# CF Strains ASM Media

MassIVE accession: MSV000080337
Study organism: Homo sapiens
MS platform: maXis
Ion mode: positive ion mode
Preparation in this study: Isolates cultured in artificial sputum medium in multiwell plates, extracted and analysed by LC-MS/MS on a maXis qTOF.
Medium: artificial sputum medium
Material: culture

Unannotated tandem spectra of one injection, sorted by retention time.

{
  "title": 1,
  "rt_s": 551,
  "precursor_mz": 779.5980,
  "productMz": [82.968, 184.072, 238.170, 381.297, 382.772, 419.346, 421.291, 422.296, 423.292, 693.988],
  "intensity": [7, 20, 7, 26, 8, 7, 100, 30, 10, 7]
}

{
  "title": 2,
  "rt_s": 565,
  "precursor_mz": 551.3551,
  "productMz": [167.070, 185.083, 252.268, 264.267, 265.267, 282.279, 411.384, 491.328, 492.328, 551.350],
  "intensity": [37, 55, 17, 100, 28, 16, 41, 21, 22, 38]
}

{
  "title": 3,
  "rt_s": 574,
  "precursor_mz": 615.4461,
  "productMz": [102.070, 109.119, 123.049, 131.035, 241.066, 287.157, 333.288, 353.318, 456.262, 615.442],
  "intensity": [14, 15, 14, 15, 12, 13, 14, 12, 14, 100]
}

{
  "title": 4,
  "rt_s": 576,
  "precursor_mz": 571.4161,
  "productMz": [102.090, 149.059, 171.098, 184.900, 311.298, 321.163, 363.270, 568.568, 569.439, 571.419],
  "intensity": [15, 26, 13, 13, 13, 14, 12, 14, 19, 100]
}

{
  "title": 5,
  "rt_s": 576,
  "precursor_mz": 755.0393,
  "productMz": [117.091, 175.134, 184.072, 186.125, 215.148, 233.171, 242.284, 413.299, 465.331, 753.494],
  "intensity": [25, 36, 100, 18, 16, 12, 14, 12, 11, 13]
}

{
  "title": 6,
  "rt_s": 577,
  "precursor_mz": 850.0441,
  "productMz": [116.081, 184.073, 229.179, 404.317, 808.003, 809.008, 846.524, 847.604, 848.530, 850.040],
  "intensity": [14, 34, 15, 13, 100, 22, 16, 13, 18, 24]
}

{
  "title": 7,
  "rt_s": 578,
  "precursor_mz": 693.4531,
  "productMz": [227.124, 280.243, 367.306, 505.352, 505.526, 551.496, 690.480, 691.439, 691.517, 693.456],
  "intensity": [12, 12, 14, 21, 11, 16, 12, 29, 100, 83]
}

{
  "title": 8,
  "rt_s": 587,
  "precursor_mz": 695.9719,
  "productMz": [87.044, 200.121, 203.127, 229.138, 258.160, 261.174, 293.203, 413.273, 414.266, 695.972],
  "intensity": [41, 52, 100, 42, 27, 32, 17, 20, 19, 22]
}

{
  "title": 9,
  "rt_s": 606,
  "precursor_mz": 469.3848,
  "productMz": [160.113, 212.242, 246.228, 307.186, 309.990, 324.212, 354.279, 368.356, 440.298, 469.386],
  "intensity": [6, 8, 6, 6, 6, 6, 6, 7, 6, 100]
}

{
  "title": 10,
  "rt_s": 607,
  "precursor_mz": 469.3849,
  "productMz": [107.088, 147.122, 151.142, 161.128, 263.257, 270.240, 283.255, 423.780, 458.932, 469.385],
  "intensity": [7, 4, 5, 5, 5, 4, 4, 5, 6, 100]
}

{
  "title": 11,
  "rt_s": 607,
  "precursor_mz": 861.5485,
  "productMz": [415.173, 471.238, 473.243, 527.295, 528.304, 563.221, 563.257, 581.243, 676.363, 732.427],
  "intensity": [60, 100, 26, 88, 43, 36, 24, 23, 25, 25]
}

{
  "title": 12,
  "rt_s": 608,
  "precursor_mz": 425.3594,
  "productMz": [113.059, 119.091, 132.097, 143.132, 201.996, 212.071, 301.188, 399.451, 423.324, 425.359],
  "intensity": [17, 15, 14, 15, 16, 13, 13, 15, 13, 100]
}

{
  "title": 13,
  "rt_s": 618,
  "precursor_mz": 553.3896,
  "productMz": [121.068, 207.062, 282.276, 295.265, 296.253, 433.310, 536.522, 550.624, 551.630, 553.388],
  "intensity": [17, 18, 35, 16, 23, 15, 15, 100, 23, 60]
}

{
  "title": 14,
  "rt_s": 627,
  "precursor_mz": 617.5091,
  "productMz": [289.940, 313.722, 331.951, 455.995, 475.991, 540.005, 558.016, 573.374, 615.450, 615.582],
  "intensity": [33, 26, 43, 36, 29, 100, 33, 35, 27, 36]
}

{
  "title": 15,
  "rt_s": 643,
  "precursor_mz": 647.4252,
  "productMz": [113.125, 262.252, 264.268, 265.276, 278.004, 282.280, 565.378, 591.354, 632.642, 644.577],
  "intensity": [16, 21, 100, 19, 14, 20, 15, 17, 14, 15]
}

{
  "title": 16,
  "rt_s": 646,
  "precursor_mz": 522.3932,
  "productMz": [109.100, 159.123, 167.053, 205.158, 259.910, 260.163, 261.168, 288.192, 375.357, 519.427],
  "intensity": [8, 9, 8, 9, 8, 100, 21, 10, 9, 10]
}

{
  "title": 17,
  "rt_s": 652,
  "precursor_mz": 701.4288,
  "productMz": [111.121, 117.090, 184.073, 264.267, 437.242, 562.489, 605.546, 698.110, 699.453, 701.427],
  "intensity": [9, 8, 86, 40, 9, 8, 14, 12, 10, 100]
}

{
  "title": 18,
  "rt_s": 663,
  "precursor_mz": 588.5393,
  "productMz": [425.406, 490.453, 496.839, 519.200, 537.171, 544.995, 567.564, 585.503, 586.265, 588.535],
  "intensity": [22, 22, 22, 21, 22, 22, 23, 32, 24, 100]
}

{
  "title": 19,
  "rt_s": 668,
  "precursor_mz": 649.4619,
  "productMz": [213.077, 252.265, 262.251, 264.269, 265.272, 280.264, 282.280, 590.547, 647.438, 649.454],
  "intensity": [21, 11, 10, 100, 22, 10, 32, 11, 37, 25]
}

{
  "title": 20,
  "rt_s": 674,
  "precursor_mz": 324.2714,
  "productMz": [77.046, 87.025, 93.072, 99.017, 112.021, 113.027, 172.043, 193.042, 259.856, 324.271],
  "intensity": [11, 12, 14, 24, 45, 12, 11, 12, 16, 100]
}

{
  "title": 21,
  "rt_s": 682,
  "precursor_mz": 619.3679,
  "productMz": [168.002, 393.970, 415.973, 455.996, 475.993, 477.990, 540.007, 559.025, 573.354, 619.366],
  "intensity": [18, 24, 13, 12, 16, 25, 100, 20, 13, 49]
}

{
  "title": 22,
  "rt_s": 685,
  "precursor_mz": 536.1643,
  "productMz": [167.056, 262.251, 281.053, 281.296, 282.279, 299.062, 299.310, 415.033, 416.036, 518.494],
  "intensity": [21, 22, 29, 21, 27, 100, 17, 42, 21, 19]
}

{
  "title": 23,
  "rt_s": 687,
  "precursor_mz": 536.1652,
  "productMz": [147.067, 262.252, 264.269, 281.050, 282.281, 299.061, 299.307, 300.063, 415.038, 503.103],
  "intensity": [19, 24, 29, 48, 31, 100, 30, 29, 24, 18]
}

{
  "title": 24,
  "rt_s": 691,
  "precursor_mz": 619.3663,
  "productMz": [264.268, 333.949, 387.199, 411.984, 413.980, 475.988, 477.993, 540.007, 558.015, 619.361],
  "intensity": [29, 29, 22, 37, 24, 46, 27, 64, 71, 100]
}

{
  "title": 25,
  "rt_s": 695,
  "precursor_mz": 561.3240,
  "productMz": [219.100, 252.270, 264.267, 264.295, 510.495, 515.309, 522.416, 559.384, 559.510, 561.326],
  "intensity": [13, 20, 94, 16, 14, 12, 13, 41, 13, 100]
}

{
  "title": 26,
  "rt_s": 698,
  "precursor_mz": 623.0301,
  "productMz": [393.970, 415.969, 455.980, 475.995, 477.994, 540.004, 558.017, 620.365, 621.348, 623.031],
  "intensity": [47, 25, 42, 31, 34, 97, 36, 21, 22, 100]
}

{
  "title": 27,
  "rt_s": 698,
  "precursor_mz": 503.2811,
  "productMz": [213.092, 288.188, 308.327, 313.201, 341.173, 400.237, 419.144, 444.349, 457.279, 503.284],
  "intensity": [10, 11, 9, 10, 11, 10, 11, 10, 15, 100]
}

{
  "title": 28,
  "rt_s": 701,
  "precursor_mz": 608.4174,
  "productMz": [87.047, 154.126, 261.165, 264.269, 299.301, 342.342, 378.131, 470.015, 515.321, 608.417],
  "intensity": [11, 10, 10, 14, 9, 9, 10, 9, 11, 100]
}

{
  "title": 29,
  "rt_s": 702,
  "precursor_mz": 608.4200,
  "productMz": [125.019, 158.099, 193.155, 268.299, 343.140, 417.262, 469.929, 537.296, 606.402, 608.420],
  "intensity": [3, 3, 3, 4, 3, 3, 3, 2, 3, 100]
}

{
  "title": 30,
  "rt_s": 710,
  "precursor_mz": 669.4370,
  "productMz": [87.045, 146.912, 211.100, 229.139, 233.172, 427.299, 549.404, 549.502, 666.472, 669.438],
  "intensity": [24, 11, 11, 14, 13, 13, 11, 12, 11, 100]
}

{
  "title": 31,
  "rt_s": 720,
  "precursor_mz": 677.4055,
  "productMz": [107.965, 133.082, 239.150, 287.147, 350.194, 537.467, 568.323, 586.637, 632.192, 677.410],
  "intensity": [13, 11, 14, 12, 13, 11, 11, 13, 14, 100]
}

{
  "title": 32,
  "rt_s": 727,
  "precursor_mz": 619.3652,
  "productMz": [91.039, 189.010, 393.967, 413.975, 476.003, 477.989, 540.005, 558.013, 602.032, 619.363],
  "intensity": [22, 21, 34, 23, 25, 86, 100, 31, 23, 99]
}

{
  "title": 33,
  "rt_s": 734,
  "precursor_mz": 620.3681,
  "productMz": [239.055, 279.239, 290.918, 393.972, 477.991, 540.008, 558.014, 573.365, 574.371, 620.372],
  "intensity": [29, 27, 31, 46, 38, 100, 75, 32, 36, 36]
}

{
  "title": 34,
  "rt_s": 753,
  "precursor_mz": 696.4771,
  "productMz": [145.082, 296.187, 424.071, 457.286, 511.461, 560.503, 561.453, 561.502, 631.493, 694.654],
  "intensity": [11, 10, 11, 9, 9, 100, 9, 42, 9, 11]
}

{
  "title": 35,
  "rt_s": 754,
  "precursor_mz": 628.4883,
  "productMz": [143.969, 409.861, 410.767, 479.018, 560.500, 561.505, 561.555, 561.568, 562.505, 563.521],
  "intensity": [5, 5, 5, 4, 100, 35, 4, 4, 16, 4]
}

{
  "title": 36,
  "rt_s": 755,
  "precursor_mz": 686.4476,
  "productMz": [106.875, 177.107, 242.284, 264.284, 283.126, 374.361, 560.501, 561.503, 669.010, 684.544],
  "intensity": [13, 14, 15, 12, 13, 11, 100, 24, 12, 17]
}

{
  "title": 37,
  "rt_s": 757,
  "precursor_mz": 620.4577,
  "productMz": [455.983, 477.992, 540.002, 541.015, 558.009, 559.022, 560.500, 561.498, 618.430, 618.598],
  "intensity": [26, 24, 57, 19, 22, 20, 100, 33, 21, 36]
}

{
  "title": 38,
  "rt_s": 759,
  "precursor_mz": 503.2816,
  "productMz": [265.273, 321.270, 399.231, 400.235, 400.851, 402.708, 457.276, 459.230, 500.363, 503.281],
  "intensity": [14, 12, 13, 12, 17, 12, 16, 12, 11, 100]
}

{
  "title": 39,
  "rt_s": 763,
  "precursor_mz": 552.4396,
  "productMz": [133.084, 223.964, 270.201, 279.351, 284.341, 288.196, 289.197, 377.366, 475.408, 550.628],
  "intensity": [9, 10, 10, 10, 12, 100, 22, 11, 8, 62]
}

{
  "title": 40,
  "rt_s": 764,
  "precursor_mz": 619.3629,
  "productMz": [108.002, 290.921, 393.979, 413.973, 415.974, 455.977, 477.985, 540.011, 558.016, 619.366],
  "intensity": [26, 30, 33, 26, 28, 27, 28, 53, 31, 100]
}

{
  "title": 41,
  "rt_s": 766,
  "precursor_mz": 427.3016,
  "productMz": [134.107, 164.018, 215.096, 242.107, 282.276, 357.163, 381.304, 416.442, 425.286, 427.301],
  "intensity": [14, 14, 20, 13, 14, 19, 15, 15, 24, 100]
}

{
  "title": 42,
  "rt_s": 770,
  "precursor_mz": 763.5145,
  "productMz": [98.071, 100.108, 101.023, 101.070, 102.126, 117.087, 184.074, 537.395, 695.215, 723.368],
  "intensity": [26, 14, 14, 100, 20, 13, 24, 30, 18, 13]
}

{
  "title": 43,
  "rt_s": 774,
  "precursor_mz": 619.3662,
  "productMz": [87.049, 169.136, 227.128, 233.901, 264.297, 475.999, 540.003, 558.018, 617.580, 619.360],
  "intensity": [31, 36, 33, 36, 32, 44, 76, 32, 36, 100]
}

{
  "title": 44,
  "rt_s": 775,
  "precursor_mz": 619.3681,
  "productMz": [232.999, 329.009, 393.996, 428.985, 457.990, 477.994, 540.008, 541.004, 573.361, 619.365],
  "intensity": [23, 20, 22, 22, 33, 30, 56, 31, 40, 100]
}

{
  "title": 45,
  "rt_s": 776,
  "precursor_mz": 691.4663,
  "productMz": [206.139, 216.165, 264.265, 497.266, 552.456, 607.379, 687.443, 688.443, 689.445, 691.456],
  "intensity": [16, 14, 15, 13, 14, 15, 59, 100, 51, 39]
}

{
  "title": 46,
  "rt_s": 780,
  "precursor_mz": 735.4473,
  "productMz": [131.030, 184.084, 441.709, 537.395, 551.347, 569.260, 608.418, 631.012, 692.413, 735.450],
  "intensity": [17, 35, 16, 22, 16, 16, 17, 20, 22, 100]
}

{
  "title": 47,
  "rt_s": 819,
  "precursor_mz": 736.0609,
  "productMz": [72.069, 115.038, 203.992, 326.813, 377.015, 509.345, 613.331, 622.019, 644.009, 645.015],
  "intensity": [7, 14, 7, 7, 7, 7, 7, 9, 100, 13]
}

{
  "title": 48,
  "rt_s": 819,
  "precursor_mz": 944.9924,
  "productMz": [276.945, 304.933, 366.898, 402.098, 491.959, 515.577, 533.978, 687.469, 723.726, 945.003],
  "intensity": [69, 65, 76, 91, 65, 83, 65, 67, 67, 100]
}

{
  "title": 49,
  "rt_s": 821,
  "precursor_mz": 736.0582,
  "productMz": [131.012, 291.943, 470.329, 495.802, 516.313, 532.367, 579.958, 622.019, 644.011, 645.016],
  "intensity": [17, 17, 16, 17, 19, 16, 20, 29, 100, 35]
}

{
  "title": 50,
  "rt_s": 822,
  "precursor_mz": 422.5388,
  "productMz": [112.992, 131.001, 149.013, 167.025, 232.983, 261.001, 266.966, 287.986, 306.017, 310.919],
  "intensity": [42, 100, 46, 25, 29, 26, 24, 24, 24, 24]
}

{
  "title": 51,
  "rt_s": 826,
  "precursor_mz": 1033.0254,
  "productMz": [112.064, 115.036, 413.260, 414.265, 527.507, 606.130, 622.035, 942.124, 943.991, 944.991],
  "intensity": [12, 43, 22, 15, 18, 12, 17, 11, 100, 25]
}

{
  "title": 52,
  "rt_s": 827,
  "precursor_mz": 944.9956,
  "productMz": [115.036, 414.404, 427.808, 549.454, 622.022, 662.443, 662.720, 729.384, 942.515, 944.993],
  "intensity": [60, 54, 60, 57, 55, 55, 53, 77, 62, 100]
}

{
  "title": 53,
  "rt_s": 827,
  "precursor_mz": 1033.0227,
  "productMz": [115.037, 224.934, 413.266, 414.260, 526.509, 527.017, 863.773, 933.274, 943.988, 944.997],
  "intensity": [31, 16, 14, 16, 17, 15, 12, 12, 100, 27]
}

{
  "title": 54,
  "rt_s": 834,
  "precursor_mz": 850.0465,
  "productMz": [205.004, 210.973, 526.070, 622.025, 622.061, 655.112, 669.625, 788.053, 807.999, 808.992],
  "intensity": [13, 14, 17, 27, 14, 14, 14, 14, 100, 24]
}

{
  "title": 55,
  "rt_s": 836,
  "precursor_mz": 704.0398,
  "productMz": [115.038, 173.075, 345.929, 399.118, 466.745, 474.901, 538.840, 644.009, 644.134, 645.017],
  "intensity": [14, 13, 12, 12, 11, 13, 13, 100, 12, 34]
}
